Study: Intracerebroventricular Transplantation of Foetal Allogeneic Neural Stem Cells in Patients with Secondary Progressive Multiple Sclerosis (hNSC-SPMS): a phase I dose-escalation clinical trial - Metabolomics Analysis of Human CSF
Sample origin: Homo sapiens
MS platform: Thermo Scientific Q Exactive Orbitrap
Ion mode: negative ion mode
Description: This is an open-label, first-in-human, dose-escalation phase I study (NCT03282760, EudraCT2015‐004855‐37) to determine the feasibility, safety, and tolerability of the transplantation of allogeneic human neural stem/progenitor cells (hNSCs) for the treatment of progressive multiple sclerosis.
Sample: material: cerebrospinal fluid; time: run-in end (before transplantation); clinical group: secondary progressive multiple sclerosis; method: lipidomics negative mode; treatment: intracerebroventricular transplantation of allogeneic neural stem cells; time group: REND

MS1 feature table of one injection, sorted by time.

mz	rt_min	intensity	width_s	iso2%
231.114	0.89	9.9e3	16	-
227.022	0.89	9.0e3	7	-
169.086	0.89	8.6e3	5	-
281.187	0.89	8.5e3	3	-
282.146	0.90	1.0e4	17	-
571.112	0.90	8.9e3	6	-
156.077	0.90	8.1e3	5	-
398.982	0.90	8.0e3	3	-
200.173	0.90	8.0e3	12	-
199.098	0.90	7.8e3	4	-
256.120	0.91	1.4e4	32	-
138.074	0.91	1.1e4	33	-
324.193	0.91	1.0e4	10	-
257.141	0.91	9.3e3	6	-
522.083	0.91	9.2e3	4	-
234.872	0.91	7.8e3	5	-
129.054	0.91	7.6e3	5	-
203.904	0.92	9.5e3	19	-
204.903	0.92	2.5e4	49	-
531.154	0.92	1.1e4	3	-
137.035	0.92	9.8e3	20	-
135.044	0.92	8.2e3	11	-
333.194	0.92	8.1e3	3	-
188.010	0.92	7.7e3	5	-
451.156	0.93	1.0e4	3	-
183.067	0.93	7.8e3	4	-
433.019	0.93	7.3e3	2	-
403.189	0.93	7.1e4	6	-
293.176	0.93	1.6e4	7	-
183.102	0.93	7.6e3	8	-
164.090	0.94	7.5e3	7	-
229.119	0.95	8.5e3	15	-
187.062	0.95	8.3e3	3	-
290.162	0.95	8.0e3	5	-
163.050	0.96	9.3e3	6	-
301.144	0.96	8.1e3	12	-
138.055	0.96	3.0e4	55	-
281.249	0.96	1.2e4	18	-
244.109	0.96	9.8e3	5	-
253.120	0.96	9.2e3	3	-
237.871	0.96	7.8e3	13	-
276.147	0.97	7.0e3	2	-
143.045	0.98	6.4e4	43	-
197.154	0.98	9.1e3	3	-
298.177	0.98	8.9e3	5	-
201.124	0.98	8.9e3	3	-
246.135	0.98	8.2e3	4	-
200.093	0.98	6.8e3	3	-
235.145	0.98	1.7e4	39	-
179.118	0.98	1.0e4	30	-
228.114	0.98	1.0e4	30	-
151.070	0.98	9.0e3	13	-
194.883	0.98	7.9e3	3	-
165.085	1.00	9.1e3	8	-
169.086	1.00	8.3e3	7	-
255.055	1.00	9.6e3	4	-
399.980	1.00	9.0e3	2	-
237.044	1.00	8.6e3	8	-
129.054	1.00	7.7e3	3	-
223.134	1.02	1.0e4	6	-
522.083	1.02	8.5e3	2	-
212.093	1.02	8.0e3	5	-
357.014	1.02	7.6e3	6	-
145.061	1.02	7.4e3	4	-
377.058	1.03	1.6e4	7	-
288.182	1.03	1.1e4	14	-
182.101	1.03	9.4e3	4	-
149.060	1.03	8.5e3	8	-
242.151	1.03	7.7e3	3	-
279.147	1.03	7.6e3	3	-
399.040	1.03	1.1e4	2	-
303.024	1.03	8.0e3	6	-
230.130	1.04	9.6e3	17	-
133.076	1.04	7.6e3	8	-
226.156	1.05	1.0e4	27	-
244.155	1.05	9.3e3	15	-
281.187	1.06	8.3e3	4	-
188.010	1.06	1.0e4	6	-
168.002	1.07	1.0e4	5	-
524.136	1.07	9.1e3	7	-
327.193	1.07	8.2e3	3	-
170.072	1.08	1.0e4	4	-
177.967	1.08	9.2e3	9	-
265.156	1.09	2.1e4	13	-
276.172	1.09	1.1e4	32	-
571.112	1.09	1.0e4	4	-
157.122	1.10	7.1e4	65	-
157.035	1.10	5.8e4	25	-
238.678	1.10	4.7e4	4	-
744.141	1.10	3.0e4	61	-
235.978	1.10	2.8e4	28	-
202.903	1.10	2.3e4	37	-
185.092	1.10	2.3e4	60	-
269.013	1.10	2.3e4	56	-
201.323	1.10	2.2e4	4	-
267.172	1.10	2.1e4	58	-
131.060	1.10	2.0e4	44	-
245.151	1.10	2.0e4	23	-
275.115	1.10	1.8e4	20	-
174.001	1.10	1.8e4	47	-
277.167	1.10	1.8e4	50	-
126.904	1.10	1.0e4	11	-
150.066	1.11	1.0e5	9	-
238.673	1.11	1.0e5	4	-
261.042	1.11	9.8e4	4	-
158.975	1.11	8.2e4	15	-
211.108	1.11	6.1e4	109	-
223.678	1.11	5.3e4	4	-
192.114	1.11	5.2e4	54	-
250.156	1.11	3.9e4	62	-
212.104	1.11	3.4e4	47	-
227.140	1.11	3.3e4	21	-
172.097	1.11	3.1e4	65	-
224.128	1.11	2.6e4	7	-
238.990	1.11	2.5e4	22	-
241.156	1.11	2.5e4	21	-
187.087	1.11	2.5e4	4	-
201.904	1.11	2.5e4	10	-
231.134	1.11	2.1e4	57	-
214.145	1.11	2.0e4	12	-
212.140	1.11	1.9e4	3	-
308.162	1.11	1.8e4	58	-
259.120	1.11	1.8e4	9	-
154.050	1.11	1.7e4	56	-
200.173	1.11	1.6e4	3	-
174.954	1.11	1.6e4	5	-
206.906	1.11	1.6e4	38	-
241.119	1.11	1.5e4	37	-
201.103	1.11	1.2e4	8	-
161.082	1.11	8.8e3	4	-
151.087	1.11	5.4e4	60	-
177.103	1.11	3.9e4	58	-
224.671	1.11	2.6e4	4	-
184.009	1.11	2.2e4	38	-
374.992	1.11	2.2e4	7	-
436.206	1.11	2.2e4	3	-
228.124	1.11	2.1e4	37	-
301.006	1.11	2.0e4	6	-
255.172	1.11	1.7e4	3	-
237.044	1.11	1.6e4	10	-
372.066	1.11	1.5e4	7	-
310.178	1.11	1.5e4	33	-
595.101	1.11	1.2e4	9	-
190.985	1.11	1.2e4	9	-
400.999	1.11	1.1e4	28	-
209.129	1.12	6.5e4	149	-
242.038	1.12	4.7e4	4	-
206.996	1.12	4.4e4	4	-
236.104	1.12	1.9e4	49	-
451.156	1.12	1.9e4	4	-
267.136	1.12	1.7e4	27	-
183.102	1.12	1.5e4	8	-
237.992	1.12	1.4e4	22	-
322.063	1.12	1.3e4	4	-
194.981	1.12	1.2e4	16	-
183.113	1.13	1.0e5	129	-
223.120	1.13	6.1e4	5	-
174.992	1.13	5.4e4	53	-
250.119	1.13	3.7e4	6	-
139.087	1.13	3.7e4	57	-
216.114	1.13	3.1e4	51	-
154.098	1.13	2.8e4	53	-
403.053	1.13	1.9e4	5	-
531.153	1.13	1.6e4	4	-
178.061	1.13	1.6e4	2	-
318.995	1.13	1.1e4	34	-
142.040	1.13	9.7e3	8	-
133.076	1.13	9.0e3	2	-
203.029	1.13	7.5e4	83	-
176.092	1.13	1.7e4	43	-
238.957	1.13	1.6e4	6	-
195.077	1.13	1.5e4	58	-
522.083	1.13	1.4e4	9	-
214.189	1.13	1.3e4	11	-
393.963	1.13	1.2e4	7	-
173.103	1.13	1.1e4	2	-
129.091	1.13	9.6e3	5	-
169.097	1.14	6.9e4	62	-
195.113	1.14	6.9e4	116	-
400.945	1.14	1.8e4	7	-
169.086	1.14	1.6e4	6	-
189.979	1.14	1.5e4	42	-
378.984	1.14	1.5e4	4	-
165.085	1.14	1.2e4	4	-
159.032	1.14	1.1e4	5	-
137.071	1.15	9.3e4	2	-
159.893	1.15	4.1e4	11	-
158.938	1.15	4.0e4	94	-
145.076	1.15	1.6e4	46	-
176.980	1.15	1.4e4	7	-
186.113	1.16	2.9e4	62	-
282.183	1.16	1.9e4	3	-
329.022	1.16	1.5e4	3	-
200.903	1.16	1.4e4	5	-
143.081	1.16	1.2e4	45	-
160.087	1.16	1.0e4	2	-
153.102	1.16	8.7e4	13	-
225.160	1.16	2.1e4	53	-
301.167	1.16	1.3e4	8	-
146.081	1.16	1.2e4	8	-
